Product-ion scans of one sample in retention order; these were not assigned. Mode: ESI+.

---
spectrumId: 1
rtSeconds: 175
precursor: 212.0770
productMz: [95.0835,170.0143,187.0742,188.0240,195.1232,200.9594,201.0847,206.0383,208.1334,210.0696]
intensity: [0.33,0.63,0.41,0.58,0.33,0.40,0.36,0.51,1.00,0.39]

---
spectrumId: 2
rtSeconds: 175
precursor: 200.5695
productMz: [95.0856,109.0308,123.0724,126.0581,137.0970,158.9774,163.1485,165.0058,183.1758,187.0724]
intensity: [1.00,0.43,0.37,0.38,0.47,0.43,0.41,0.48,0.34,0.61]

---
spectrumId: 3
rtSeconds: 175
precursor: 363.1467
productMz: [115.0407,196.0622,198.0797,250.0916,254.1389,294.1326,328.1088,344.1715,345.1735,346.1157]
intensity: [0.22,0.16,0.13,0.14,1.00,0.16,0.77,0.67,0.22,0.20]

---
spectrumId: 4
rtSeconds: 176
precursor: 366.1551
productMz: [167.0685,237.1222,254.1395,276.1181,293.1385,294.1313,321.1162,328.1082,345.1621,366.1524]
intensity: [0.03,0.03,0.04,0.04,0.03,0.13,0.03,0.04,0.03,1.00]

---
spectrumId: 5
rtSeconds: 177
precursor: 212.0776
productMz: [100.9892,128.9878,134.9443,151.0343,173.0724,183.0210,188.0202,196.0804,208.1376,209.1375]
intensity: [0.32,0.37,0.24,0.35,0.27,0.59,0.25,0.60,1.00,0.68]

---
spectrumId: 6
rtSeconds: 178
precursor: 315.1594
productMz: [133.0849,177.1090,189.0404,233.0677,240.1161,251.0856,271.1349,277.0922,293.1394,315.1581]
intensity: [0.05,0.04,0.04,0.05,0.06,0.04,0.04,0.04,0.08,1.00]

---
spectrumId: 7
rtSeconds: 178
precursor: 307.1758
productMz: [89.0590,89.1094,131.0654,133.0857,166.0909,177.1109,188.0978,210.1094,259.1205,305.1553]
intensity: [0.44,0.21,0.21,1.00,0.20,0.48,0.43,0.21,0.22,0.45]

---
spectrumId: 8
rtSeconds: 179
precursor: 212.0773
productMz: [95.0855,129.9779,166.0175,167.0148,188.0349,195.1208,206.0348,208.1354,209.1351,210.0804]
intensity: [0.83,0.52,0.50,0.46,0.50,0.66,0.76,1.00,0.47,0.58]

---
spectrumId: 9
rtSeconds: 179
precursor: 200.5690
productMz: [95.0875,96.0909,151.0594,170.0105,182.9863,183.0161,187.0780,191.0259,192.0143,199.0589]
intensity: [0.94,0.51,0.66,1.00,0.41,0.52,0.59,0.46,0.61,0.61]

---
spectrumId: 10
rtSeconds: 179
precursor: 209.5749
productMz: [85.0632,90.9667,95.0844,134.0150,146.9997,151.1096,173.0639,175.1159,190.0903,193.1231]
intensity: [0.89,0.87,0.76,0.76,1.00,0.79,0.84,0.62,0.98,0.73]

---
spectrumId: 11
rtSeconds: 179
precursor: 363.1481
productMz: [137.0599,163.0750,208.1347,254.1388,255.1397,294.1344,326.1590,327.1576,328.1040,344.1717]
intensity: [0.33,0.30,0.15,1.00,0.28,0.21,0.18,0.15,0.33,0.74]

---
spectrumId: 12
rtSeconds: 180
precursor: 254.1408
productMz: [95.0845,158.1236,190.1098,211.1066,218.9375,234.1048,234.9512,236.9471,239.1478,254.1430]
intensity: [0.16,0.16,0.15,0.13,0.14,0.19,1.00,0.18,0.13,0.84]

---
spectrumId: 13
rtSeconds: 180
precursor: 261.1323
productMz: [95.0881,141.0944,158.1154,193.1266,227.1212,232.1119,233.1308,234.0607,240.1278,261.1307]
intensity: [0.06,0.04,0.12,0.04,0.05,0.08,0.06,0.04,0.05,1.00]

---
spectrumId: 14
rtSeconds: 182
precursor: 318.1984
productMz: [89.0600,133.0864,134.0890,175.0979,177.1127,195.1258,199.1280,221.1430,239.1518,283.1781]
intensity: [0.60,1.00,0.12,0.08,0.60,0.07,0.09,0.07,0.08,0.27]

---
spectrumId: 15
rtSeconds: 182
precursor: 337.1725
productMz: [89.0606,133.0859,177.1118,196.0887,233.0709,277.0945,293.1428,315.1576,329.1901,337.1704]
intensity: [0.07,0.09,0.09,0.06,0.07,0.08,0.05,0.16,0.06,1.00]

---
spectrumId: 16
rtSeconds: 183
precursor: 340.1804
productMz: [89.0573,116.0713,133.0847,178.1237,193.0687,193.1008,263.1186,288.0984,309.9655,340.1761]
intensity: [0.07,0.07,0.07,0.06,0.06,0.07,0.06,0.07,0.07,1.00]

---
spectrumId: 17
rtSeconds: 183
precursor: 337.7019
productMz: [89.0613,157.0811,196.0991,198.0713,209.0780,231.0825,240.2010,276.9018,309.0850,315.1541]
intensity: [1.00,0.44,0.55,0.38,0.49,0.38,0.42,0.38,0.55,0.47]

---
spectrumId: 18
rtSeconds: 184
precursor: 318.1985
productMz: [89.0620,144.0653,167.0330,192.0404,193.1502,234.0954,254.0742,272.1466,305.0272,316.2200]
intensity: [0.26,1.00,0.18,0.13,0.15,0.20,0.13,0.12,0.15,0.12]

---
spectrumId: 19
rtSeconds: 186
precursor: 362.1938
productMz: [89.0599,133.0878,177.1143,239.1512,351.2044,351.6994,352.1931,359.6845,360.1823,362.1917]
intensity: [0.04,0.03,0.02,0.02,0.04,0.02,0.02,0.04,0.03,1.00]

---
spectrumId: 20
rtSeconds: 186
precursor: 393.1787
productMz: [207.0537,245.1121,251.0860,251.1752,277.0924,321.1166,359.1879,370.1747,370.6779,391.2549]
intensity: [0.15,0.12,0.12,0.12,0.14,0.12,0.49,1.00,0.23,0.34]

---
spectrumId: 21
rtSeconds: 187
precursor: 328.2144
productMz: [133.0901,143.0459,203.1148,214.1086,221.1322,235.0230,291.0289,309.0574,310.0687,310.9085]
intensity: [0.43,0.41,0.39,0.76,0.46,0.47,0.35,1.00,0.35,0.36]

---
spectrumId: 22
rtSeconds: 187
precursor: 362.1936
productMz: [89.0602,176.1016,177.1207,186.1231,245.0682,248.1365,263.0891,327.1463,335.0514,362.1914]
intensity: [0.47,0.36,0.37,0.45,1.00,0.37,0.51,0.37,0.34,0.84]

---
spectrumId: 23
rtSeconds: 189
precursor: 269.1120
productMz: [159.0634,177.0705,205.0955,207.0769,230.0379,237.1007,251.1615,255.1147,260.1109,269.1091]
intensity: [0.17,0.12,0.10,0.11,0.11,0.24,0.10,0.10,0.22,1.00]

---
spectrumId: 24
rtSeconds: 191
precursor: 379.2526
productMz: [191.1110,196.0879,207.0710,210.1173,237.0203,249.0974,293.8814,298.8387,362.2188,379.2547]
intensity: [0.93,0.81,0.80,0.98,0.82,0.83,0.90,0.83,0.90,1.00]

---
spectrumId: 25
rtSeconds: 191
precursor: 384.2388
productMz: [89.0598,102.0675,133.0863,134.0906,155.0992,164.1029,177.1125,199.1240,221.1389,283.1763]
intensity: [0.73,0.06,1.00,0.07,0.14,0.07,0.51,0.11,0.21,0.09]

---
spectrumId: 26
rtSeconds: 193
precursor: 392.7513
productMz: [89.0600,131.0696,133.0863,155.0964,166.0899,177.1119,188.1060,199.1337,221.1417,283.1758]
intensity: [0.57,0.16,1.00,0.10,0.13,0.47,0.10,0.12,0.22,0.11]

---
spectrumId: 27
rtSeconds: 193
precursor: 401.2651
productMz: [89.0597,133.0860,177.1114,232.1298,233.0696,277.0977,321.1254,365.1473,381.1915,395.2311]
intensity: [0.45,1.00,0.52,0.35,0.16,0.19,0.18,0.17,0.22,0.53]

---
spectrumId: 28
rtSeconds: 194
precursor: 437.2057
productMz: [189.0443,233.0670,251.0862,277.0983,403.2100,403.7111,414.2022,414.7012,415.1996,435.2531]
intensity: [0.11,0.20,0.20,0.21,0.20,0.17,1.00,0.35,0.10,0.11]

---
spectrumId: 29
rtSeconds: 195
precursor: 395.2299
productMz: [89.0774,133.0888,177.1200,186.0643,227.0428,252.0577,257.9683,306.1680,358.4173,381.1940]
intensity: [0.66,1.00,0.52,0.50,0.45,0.49,0.62,0.84,0.52,0.55]

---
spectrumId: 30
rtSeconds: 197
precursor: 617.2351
productMz: [276.1216,277.1238,298.1293,299.1309,310.0994,311.0991,320.1111,321.1150,466.2132,545.2224]
intensity: [0.65,0.08,0.13,0.03,0.08,0.04,1.00,0.15,0.02,0.02]

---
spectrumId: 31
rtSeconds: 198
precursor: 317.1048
productMz: [95.0850,252.1214,254.1396,276.1239,292.0890,298.1300,299.1325,300.1326,310.0971,311.0964]
intensity: [0.05,0.06,0.28,0.05,0.07,1.00,0.27,0.05,0.55,0.08]

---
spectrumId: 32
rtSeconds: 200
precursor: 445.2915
productMz: [89.0842,107.1003,133.1216,177.1577,221.1944,283.2471,396.9910,436.8863,439.3667,439.8752]
intensity: [0.90,0.43,1.00,1.00,0.44,0.65,0.33,0.42,0.64,0.49]

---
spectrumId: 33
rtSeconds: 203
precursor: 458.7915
productMz: [89.0597,131.0730,133.0867,166.0905,177.1113,221.1383,232.1303,239.1482,283.1714,406.2560]
intensity: [0.74,0.14,1.00,0.19,0.39,0.25,0.13,0.18,0.17,0.09]

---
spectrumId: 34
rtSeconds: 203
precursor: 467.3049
productMz: [89.0595,133.0852,166.0975,177.1161,210.1191,251.0763,283.1803,398.2333,429.1877,461.2621]
intensity: [0.51,1.00,0.12,0.14,0.27,0.17,0.22,0.12,0.12,0.54]

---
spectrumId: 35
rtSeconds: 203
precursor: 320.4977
productMz: [102.0667,182.1119,183.0758,207.0578,221.1396,228.1286,233.0650,254.8854,284.1358,295.1035]
intensity: [1.00,0.70,0.99,0.76,0.62,0.70,0.60,0.81,0.67,0.59]

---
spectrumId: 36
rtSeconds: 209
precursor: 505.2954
productMz: [89.0592,133.0889,177.1122,254.1391,295.7064,327.2112,370.8921,371.8510,490.8351,494.3082]
intensity: [0.77,1.00,0.89,0.75,0.29,0.31,0.31,0.37,0.33,0.30]

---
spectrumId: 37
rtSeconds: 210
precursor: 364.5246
productMz: [89.0601,102.0657,133.0865,155.0980,177.1123,199.1251,221.1418,233.0701,283.1760,327.2035]
intensity: [0.70,0.10,1.00,0.08,0.59,0.08,0.18,0.07,0.18,0.11]

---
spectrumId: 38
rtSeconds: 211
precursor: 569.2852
productMz: [89.0589,111.0446,133.0871,177.1099,219.0874,221.1375,546.2802,560.3178,560.8092,566.8014]
intensity: [0.53,0.45,1.00,0.67,0.58,0.49,0.62,0.72,0.53,0.47]

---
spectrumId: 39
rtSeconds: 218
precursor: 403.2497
productMz: [80.0552,89.0603,102.0679,124.0803,133.0862,155.1001,177.1134,221.1376,283.1737,371.2284]
intensity: [0.06,0.47,0.07,0.11,1.00,0.15,0.48,0.11,0.06,0.06]

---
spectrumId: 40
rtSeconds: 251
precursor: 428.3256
productMz: [103.0731,117.0904,161.1187,189.1493,231.0574,336.2125,372.8859,403.2035,411.2943,428.3228]
intensity: [0.12,0.19,0.13,0.09,0.07,0.07,0.06,0.11,0.13,1.00]

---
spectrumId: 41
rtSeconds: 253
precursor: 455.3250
productMz: [89.0597,117.0900,177.1079,198.1835,277.0998,283.1765,297.1934,394.3141,400.8208,422.7014]
intensity: [1.00,0.20,0.26,0.38,0.30,0.34,0.18,0.24,0.22,0.18]

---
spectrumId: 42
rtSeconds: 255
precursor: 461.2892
productMz: [89.0579,103.0752,117.0917,133.0861,147.1011,177.1110,180.0909,202.1236,447.2543,448.6833]
intensity: [0.37,1.00,0.27,0.60,0.83,0.23,0.11,0.14,0.13,0.19]

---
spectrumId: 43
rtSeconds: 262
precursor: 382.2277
productMz: [103.0758,117.0918,133.0862,134.0940,177.1105,315.1780,343.2120,379.7351,380.2128,382.2250]
intensity: [0.37,0.08,0.15,0.06,0.19,0.07,0.08,0.09,0.08,1.00]

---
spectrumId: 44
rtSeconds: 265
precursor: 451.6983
productMz: [205.0045,293.0170,367.0193,409.0262,431.1830,440.1876,440.6912,441.1908,448.7674,449.2688]
intensity: [0.08,0.10,0.13,0.09,0.14,1.00,0.50,0.19,0.16,0.10]

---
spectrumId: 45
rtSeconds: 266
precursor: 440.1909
productMz: [103.0761,186.9923,232.9975,251.0065,311.0263,367.0217,409.0324,431.1837,431.6869,440.1879]
intensity: [0.09,0.07,0.10,0.07,0.11,0.11,0.08,0.27,0.09,1.00]

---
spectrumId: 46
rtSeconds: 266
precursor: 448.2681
productMz: [103.0753,117.0921,129.0955,133.0888,147.1007,431.1798,440.1874,445.7644,446.2829,448.2647]
intensity: [0.19,0.06,0.05,0.06,0.11,0.07,0.11,0.10,0.06,1.00]

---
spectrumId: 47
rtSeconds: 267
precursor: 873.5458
productMz: [538.6650,721.4133,831.4611,864.6112,869.5828,869.8993,870.5887,871.3296,871.6046,873.5382]
intensity: [0.01,0.01,0.01,0.01,0.04,0.01,0.02,0.01,0.02,1.00]

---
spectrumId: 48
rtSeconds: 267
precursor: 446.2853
productMz: [103.0751,117.0932,133.0864,147.1016,161.1165,177.1161,191.1307,224.1388,315.1703,446.2802]
intensity: [1.00,0.67,0.33,0.64,0.17,0.20,0.22,0.18,0.17,0.32]

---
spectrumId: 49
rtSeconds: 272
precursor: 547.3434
productMz: [103.0756,117.0925,129.0923,133.0891,147.0993,177.1128,261.1540,282.1836,283.1770,403.2318]
intensity: [1.00,0.45,0.23,0.54,0.39,0.17,0.16,0.18,0.17,0.16]

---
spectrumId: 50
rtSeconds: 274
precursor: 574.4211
productMz: [103.0763,117.0918,131.1069,133.0878,147.0998,161.1169,175.1314,219.1617,223.1613,574.4155]
intensity: [0.18,0.16,0.04,0.06,0.05,0.10,0.04,0.05,0.04,1.00]

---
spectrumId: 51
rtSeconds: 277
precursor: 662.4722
productMz: [103.0762,117.0906,147.1025,161.1191,191.1338,233.1764,309.9946,645.4501,649.4397,662.4680]
intensity: [0.11,0.04,0.04,0.03,0.02,0.01,0.02,0.01,0.01,1.00]

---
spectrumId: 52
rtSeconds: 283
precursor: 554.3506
productMz: [89.0594,103.0755,117.0916,131.1058,133.0847,147.1031,161.1180,177.1102,191.1263,552.8048]
intensity: [0.44,1.00,0.96,0.27,0.30,0.60,0.21,0.30,0.34,0.19]

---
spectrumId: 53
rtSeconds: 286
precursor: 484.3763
productMz: [89.0593,103.0763,117.0896,133.0865,147.1001,177.1134,191.1279,226.2161,227.2192,484.3737]
intensity: [0.17,0.69,0.26,0.31,0.37,0.43,0.16,0.78,0.16,1.00]

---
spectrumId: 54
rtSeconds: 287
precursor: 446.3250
productMz: [115.0880,147.1058,226.2170,227.2166,270.2405,287.2699,297.2534,298.2568,428.3196,446.3229]
intensity: [0.06,0.04,1.00,0.15,0.07,0.16,0.58,0.23,0.06,0.39]

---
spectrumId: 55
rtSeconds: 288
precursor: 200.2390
productMz: [139.9345,200.2373]
intensity: [0.01,1.00]

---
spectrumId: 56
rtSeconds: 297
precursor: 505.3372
productMz: [103.0759,117.0908,133.0875,147.1027,177.1126,239.1426,503.3049,503.7926,503.8356,505.3362]
intensity: [0.09,0.04,0.07,0.04,0.03,0.03,0.05,0.03,0.05,1.00]

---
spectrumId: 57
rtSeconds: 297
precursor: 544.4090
productMz: [89.0616,103.0762,117.0925,131.1051,133.0848,161.1175,175.1313,177.1153,542.2949,544.4136]
intensity: [0.26,0.25,0.69,0.36,0.32,0.30,0.31,0.25,0.29,1.00]

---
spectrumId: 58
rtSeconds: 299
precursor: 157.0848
productMz: [139.9603,157.0829]
intensity: [0.12,1.00]

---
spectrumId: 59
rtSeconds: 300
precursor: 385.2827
productMz: [226.2187,227.2178,270.2292,287.2679,288.2757,332.8546,368.2667,368.8766,375.7056,376.8683]
intensity: [0.98,0.34,0.11,1.00,0.49,0.11,0.10,0.12,0.10,0.12]

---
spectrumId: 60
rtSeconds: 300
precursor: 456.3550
productMz: [89.0615,101.0545,103.0757,131.1085,251.1896,279.1650,291.2170,336.8892,359.8647,377.2682]
intensity: [0.96,0.51,0.50,1.00,0.50,0.48,0.47,0.48,0.58,0.51]

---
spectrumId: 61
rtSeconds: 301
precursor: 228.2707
productMz: [228.2689]
intensity: [1.00]

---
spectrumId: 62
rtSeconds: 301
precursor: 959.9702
productMz: [157.0841,437.0200,550.0318,645.8889,700.8881,750.7158,846.4404,957.5954,957.6462,959.9746]
intensity: [0.17,0.21,0.19,0.31,0.15,0.16,0.15,0.50,0.37,1.00]

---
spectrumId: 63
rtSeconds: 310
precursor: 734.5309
productMz: [103.0772,104.0810,117.0907,118.0939,131.1083,161.1127,175.1308,205.1410,239.1321,734.5272]
intensity: [0.08,0.01,0.17,0.02,0.05,0.03,0.01,0.03,0.01,1.00]

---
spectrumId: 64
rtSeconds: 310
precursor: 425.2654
productMz: [103.0740,117.0918,131.1126,147.1021,194.1217,255.1588,422.2657,422.7551,423.2534,425.2622]
intensity: [0.04,0.15,0.06,0.13,0.04,0.05,0.04,0.08,0.08,1.00]

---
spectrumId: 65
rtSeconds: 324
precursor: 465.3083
productMz: [89.0590,103.0751,117.0913,131.1105,133.0844,147.1018,175.1336,177.1115,191.1277,235.1585]
intensity: [0.44,1.00,0.43,0.21,0.83,0.90,0.37,0.49,0.42,0.30]

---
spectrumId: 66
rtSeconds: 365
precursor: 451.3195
productMz: [95.0857,112.0401,114.0544,158.1163,183.1753,269.1447,283.1594,294.2057,295.2168,451.3157]
intensity: [0.03,0.06,0.06,0.10,0.03,0.03,0.02,0.20,0.04,1.00]

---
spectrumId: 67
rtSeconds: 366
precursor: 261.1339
productMz: [133.6225,184.0998,261.1319]
intensity: [0.01,0.10,1.00]

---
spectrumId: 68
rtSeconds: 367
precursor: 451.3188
productMz: [93.0683,112.0391,158.1141,287.2426,294.2036,295.2064,342.6970,343.2009,425.4898,451.3182]
intensity: [0.07,0.37,0.20,0.10,0.41,0.10,0.08,0.08,0.09,1.00]

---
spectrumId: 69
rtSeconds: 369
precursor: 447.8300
productMz: [211.2092,258.1249,286.2362,298.2035,316.2149,342.2021,360.2060,364.7159,434.0632,444.9441]
intensity: [0.63,0.27,0.98,0.48,0.94,0.36,1.00,0.24,0.27,0.35]

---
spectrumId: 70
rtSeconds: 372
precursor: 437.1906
productMz: [277.0075,365.1470,383.1504,401.1654,402.1698,415.1530,419.1784,420.1795,421.6992,437.1909]
intensity: [0.19,0.16,0.17,0.24,0.13,0.10,0.79,0.13,0.10,1.00]

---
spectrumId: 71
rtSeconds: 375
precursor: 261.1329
productMz: [135.1126,195.0676,261.1300]
intensity: [0.07,0.06,1.00]

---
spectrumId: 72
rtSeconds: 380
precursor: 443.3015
productMz: [129.0913,201.0045,308.2919,309.2811,333.0975,401.1731,419.1821,437.1780,441.2774,443.3001]
intensity: [0.08,0.08,0.53,0.10,0.08,0.17,0.11,0.09,0.14,1.00]

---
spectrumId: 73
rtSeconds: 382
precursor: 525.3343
productMz: [117.0902,133.0877,266.2629,309.2785,349.7137,373.7188,381.1957,481.2675,489.1729,525.3321]
intensity: [0.14,0.18,0.12,0.15,0.13,0.20,0.27,0.14,0.12,1.00]

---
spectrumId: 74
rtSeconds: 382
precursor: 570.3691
productMz: [103.0758,131.1142,223.1389,233.0692,292.8920,309.2753,450.3172,552.6331,567.9965,570.3651]
intensity: [0.26,0.20,0.21,0.21,0.23,0.34,0.22,0.20,0.27,1.00]

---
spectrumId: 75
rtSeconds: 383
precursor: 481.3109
productMz: [177.1669,233.0748,234.0536,337.1677,366.8677,373.7589,380.2508,422.3294,479.2877,481.3059]
intensity: [0.12,0.14,0.13,0.28,0.12,0.12,0.14,0.16,0.19,1.00]

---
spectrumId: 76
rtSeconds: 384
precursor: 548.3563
productMz: [103.0745,117.0920,177.1121,202.1015,309.2795,354.4323,492.1806,526.9819,546.3481,548.3539]
intensity: [0.16,0.21,0.13,0.08,0.13,0.08,0.08,0.11,0.08,1.00]

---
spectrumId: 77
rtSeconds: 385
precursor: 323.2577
productMz: [198.1850,247.0834,247.2439,267.9558,283.2391,283.2625,283.9769,295.1205,321.1983,323.2570]
intensity: [0.03,0.04,0.04,0.04,0.05,0.06,0.05,0.04,0.04,1.00]

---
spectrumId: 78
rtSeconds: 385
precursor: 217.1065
productMz: [121.0990,131.0036,175.0978,192.9801,217.1050]
intensity: [0.10,0.08,0.12,0.03,1.00]

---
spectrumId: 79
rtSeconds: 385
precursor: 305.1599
productMz: [95.0851,96.0867,110.1042,194.1891,211.2066,221.1411,228.9825,255.8831,285.2390,305.1602]
intensity: [0.18,0.12,0.10,0.13,0.15,0.14,0.10,0.07,0.16,1.00]

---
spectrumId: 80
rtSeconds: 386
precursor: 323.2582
productMz: [183.0791,195.1754,208.0544,233.0657,269.1039,294.1222,301.1508,303.1917,321.1200]
intensity: [1.00,0.25,0.12,0.31,0.15,0.22,0.10,0.24,0.18]

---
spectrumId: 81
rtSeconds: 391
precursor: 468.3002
productMz: [133.0894,177.1144,188.1051,233.0700,263.1918,382.2280,465.2876,465.8104,466.2925,468.2980]
intensity: [0.05,0.05,0.05,0.06,0.05,0.05,0.05,0.09,0.08,1.00]

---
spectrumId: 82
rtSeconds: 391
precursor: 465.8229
productMz: [101.0555,133.0848,169.1947,177.1111,210.1252,331.1739,333.2054,351.3677,453.0814,457.7997]
intensity: [0.72,1.00,0.57,0.83,0.53,0.52,0.49,0.51,0.47,0.60]

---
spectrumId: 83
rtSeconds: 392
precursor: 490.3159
productMz: [213.2473,221.1389,283.1568,283.1790,301.1664,466.7620,487.3654,487.8075,488.3694,490.3105]
intensity: [0.22,0.26,0.64,0.38,0.31,0.23,0.42,0.27,0.34,1.00]

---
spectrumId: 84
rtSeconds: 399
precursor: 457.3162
productMz: [99.0812,283.2705,295.0735,304.8347,363.1832,397.8479,433.1797,451.2014,455.3167,457.3115]
intensity: [0.05,0.07,0.05,0.05,0.05,0.05,0.06,0.29,0.07,1.00]

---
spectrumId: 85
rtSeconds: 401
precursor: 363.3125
productMz: [89.0654,195.1255,257.2482,280.0228,281.2422,292.8786,309.9045,338.2967,345.2814,361.2361]
intensity: [0.34,1.00,0.69,0.31,0.79,0.41,0.36,0.36,0.44,0.38]

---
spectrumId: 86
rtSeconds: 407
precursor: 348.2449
productMz: [149.1286,223.0476,237.2235,238.2246,326.2326,329.2016,331.2184,335.1856,346.2511,348.2444]
intensity: [0.38,0.31,1.00,0.41,0.34,0.48,0.30,0.42,0.33,0.65]

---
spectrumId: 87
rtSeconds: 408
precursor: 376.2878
productMz: [132.0637,161.1321,177.1095,183.1069,198.1470,225.0860,249.1284,266.2055,360.3151,376.2853]
intensity: [0.20,0.31,0.18,0.30,0.20,0.12,0.32,0.10,0.11,1.00]

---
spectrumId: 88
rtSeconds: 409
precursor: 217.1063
productMz: [131.0144,137.1391,139.1168,150.0043,150.1529,175.0854,175.9624,192.9791,217.1057]
intensity: [0.11,0.12,0.09,0.16,0.04,0.09,0.11,0.07,1.00]

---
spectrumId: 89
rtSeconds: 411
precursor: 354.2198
productMz: [98.9736,151.1484,159.1170,204.0822,229.0749,245.0758,248.9402,249.2558,325.2245,354.2170]
intensity: [0.24,0.27,0.21,0.28,0.30,0.26,0.22,0.40,0.31,1.00]

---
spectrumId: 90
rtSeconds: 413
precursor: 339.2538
productMz: [152.9973,238.1406,263.1774,290.8938,297.1569,298.8829,315.1798,316.1883,337.1006,339.2553]
intensity: [0.09,0.11,0.09,0.08,0.11,0.06,0.10,0.06,0.11,1.00]

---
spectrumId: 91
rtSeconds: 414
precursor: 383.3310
productMz: [123.0705,124.1208,158.1056,161.0966,171.0389,272.8857,282.2789,284.2936,303.1875,383.3254]
intensity: [0.13,0.12,0.12,0.12,0.14,0.12,1.00,0.14,0.15,0.38]

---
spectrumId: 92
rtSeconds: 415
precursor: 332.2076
productMz: [111.1052,169.0647,182.0753,189.1632,213.0983,275.0995,282.8986,283.2565,307.1170,332.2083]
intensity: [0.42,0.48,0.58,0.39,0.48,0.39,0.58,0.62,0.34,1.00]

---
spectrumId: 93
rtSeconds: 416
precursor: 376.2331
productMz: [151.0991,173.0654,198.0934,235.1026,251.0895,253.0887,284.2622,327.2771,332.3009,376.2289]
intensity: [0.12,0.15,0.11,0.14,0.09,0.10,0.13,0.09,0.09,1.00]

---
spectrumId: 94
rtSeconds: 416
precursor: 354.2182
productMz: [145.1032,175.0243,182.0765,241.1985,251.0814,283.2646,293.0855,307.1176,323.1931,352.1758]
intensity: [0.87,0.54,0.75,0.61,0.58,1.00,0.72,0.62,0.80,0.85]

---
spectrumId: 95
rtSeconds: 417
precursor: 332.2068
productMz: [145.0173,175.0276,196.0918,213.0961,241.2144,245.0709,275.1704,285.1797,313.2827,332.2079]
intensity: [0.18,0.14,0.17,0.17,0.15,0.17,0.15,0.16,0.15,1.00]

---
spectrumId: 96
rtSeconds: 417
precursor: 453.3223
productMz: [89.0604,139.0756,157.0983,225.0934,275.0316,279.2016,280.9338,310.2361,391.3743,453.3181]
intensity: [0.11,0.08,0.12,0.09,0.07,0.07,0.10,0.11,0.10,1.00]

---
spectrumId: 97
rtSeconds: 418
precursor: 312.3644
productMz: [76.0771,211.0534,238.8971,273.9063,283.2636,283.9706,296.2950,310.1901,310.6877,312.3628]
intensity: [0.04,0.02,0.02,0.01,0.03,0.03,0.02,0.15,0.03,1.00]

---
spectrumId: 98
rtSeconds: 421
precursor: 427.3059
productMz: [121.1007,179.0255,307.1888,333.2256,347.2356,347.3206,386.0240,409.3144,411.3138,427.3033]
intensity: [0.04,0.04,0.04,0.04,0.05,0.04,0.04,0.04,0.03,1.00]

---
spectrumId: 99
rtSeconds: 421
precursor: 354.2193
productMz: [151.9866,160.0582,212.8964,226.0933,236.1053,310.1229,331.3058,335.2949,337.1191,354.2191]
intensity: [0.13,0.29,0.13,0.14,0.20,0.16,0.24,0.20,0.14,1.00]

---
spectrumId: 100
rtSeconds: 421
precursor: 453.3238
productMz: [237.9861,274.1897,318.9283,369.3175,393.3102,409.2066,432.2528,435.7714,451.2975,453.3172]
intensity: [0.03,0.04,0.05,0.04,0.03,0.04,0.05,0.06,0.08,1.00]

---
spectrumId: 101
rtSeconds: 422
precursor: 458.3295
productMz: [151.0756,161.1346,165.0907,231.1385,233.1548,251.0447,416.3189,439.4912,456.3331,458.3262]
intensity: [0.06,0.10,0.06,0.07,0.07,0.07,0.06,0.07,0.15,1.00]

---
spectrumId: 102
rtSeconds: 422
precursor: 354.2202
productMz: [119.0878,182.0732,191.0608,205.0413,283.2672,284.2707,292.2974,315.1443,331.2076,354.2223]
intensity: [0.13,0.15,0.12,0.12,0.27,0.12,0.12,0.12,0.11,1.00]

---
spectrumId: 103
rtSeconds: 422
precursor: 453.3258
productMz: [187.1489,207.0649,247.2382,251.0793,283.2679,343.3183,410.2046,451.2850,451.4183,453.3219]
intensity: [0.06,0.07,0.07,0.08,0.08,0.06,0.06,0.09,0.07,1.00]

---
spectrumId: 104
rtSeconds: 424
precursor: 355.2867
productMz: [109.1075,158.0179,183.1396,230.8227,245.2402,250.2206,263.2337,319.8853,344.6948,353.3088]
intensity: [1.00,0.50,0.40,0.57,0.46,0.42,0.44,0.58,0.51,0.48]

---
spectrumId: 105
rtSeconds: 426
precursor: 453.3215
productMz: [177.1092,177.1357,239.2457,264.2798,337.2837,341.2881,357.1316,372.3026,451.3250,453.3179]
intensity: [0.03,0.04,0.04,0.03,0.03,0.04,0.03,0.05,0.06,1.00]

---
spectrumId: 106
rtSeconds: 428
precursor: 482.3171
productMz: [134.0894,177.0993,271.9290,352.1931,418.8906,471.3240,471.8130,479.3119,480.3218,482.3114]
intensity: [0.06,0.06,0.06,0.05,0.05,0.10,0.05,0.06,0.05,1.00]

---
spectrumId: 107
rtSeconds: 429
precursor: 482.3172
productMz: [230.1338,280.1140,283.2660,335.1630,373.7214,375.2128,458.3072,465.2465,480.3215,482.3127]
intensity: [0.17,0.16,0.17,0.25,0.24,0.16,0.19,0.15,0.40,1.00]

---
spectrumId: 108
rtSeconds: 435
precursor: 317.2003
productMz: [154.0572,175.0338,176.0802,198.0840,263.0804,283.2652,284.2620,299.1958,307.1080,317.1969]
intensity: [0.16,0.10,0.11,0.43,0.15,0.21,0.12,0.10,0.20,1.00]

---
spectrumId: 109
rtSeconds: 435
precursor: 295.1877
productMz: [113.0584,154.0567,163.0232,167.0674,176.0690,263.0781,281.0851,283.2630,284.3071,295.1868]
intensity: [0.07,0.13,0.07,0.08,0.57,0.24,0.08,0.19,0.07,1.00]

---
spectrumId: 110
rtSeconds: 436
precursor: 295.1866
productMz: [119.0383,154.0537,158.9669,176.0691,177.0649,218.0424,219.0583,263.0799,273.1640,289.0967]
intensity: [0.16,0.22,0.23,1.00,0.16,0.16,0.18,0.66,0.25,0.16]

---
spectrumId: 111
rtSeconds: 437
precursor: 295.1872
productMz: [167.0694,176.0712,189.0510,219.0613,237.0662,261.0650,263.0836,264.1665,283.2668,295.1852]
intensity: [0.07,0.52,0.09,0.06,0.13,0.05,0.19,0.06,0.19,1.00]

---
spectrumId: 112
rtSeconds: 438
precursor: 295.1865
productMz: [154.0604,173.0557,175.0624,176.0697,219.0509,263.0762,264.0899,283.2704,289.0983,295.1861]
intensity: [0.09,0.08,0.08,0.42,0.12,0.08,0.09,0.19,0.07,1.00]

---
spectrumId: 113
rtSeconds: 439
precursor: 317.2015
productMz: [176.0716,198.0832,203.1233,207.0507,237.0705,245.0654,263.0759,283.2634,307.1076,317.1982]
intensity: [0.14,0.07,0.07,0.09,0.15,0.08,0.10,0.19,0.09,1.00]

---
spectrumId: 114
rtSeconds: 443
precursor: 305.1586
productMz: [146.9142,180.0445,223.1693,244.9090,303.2376,305.1623]
intensity: [0.08,0.05,0.05,0.01,0.04,1.00]

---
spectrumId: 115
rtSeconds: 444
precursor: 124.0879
productMz: [123.0948,123.9757,124.0872,124.2784]
intensity: [0.12,0.05,1.00,0.09]

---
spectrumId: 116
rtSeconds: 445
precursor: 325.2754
productMz: [105.0730,135.1173,172.1313,207.1112,219.2116,261.9985,323.2649,325.2706]
intensity: [0.13,0.08,0.09,0.12,0.06,0.06,0.18,1.00]

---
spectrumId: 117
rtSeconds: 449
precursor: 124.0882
productMz: [107.0621,124.0853]
intensity: [0.20,1.00]

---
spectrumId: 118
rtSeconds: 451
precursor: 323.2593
productMz: [95.0843,251.0854,282.8675,305.9420,311.8396,323.2555]
intensity: [0.10,0.11,0.06,0.11,0.11,1.00]

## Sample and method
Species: Homo sapiens
Instrument: maXis
Material: facial skin swab
Clinical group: healthy
Method: C18 reverse phase, ESI positive, maXis
Extract: ethanol-water 1:1
Data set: Shiseido skin samples
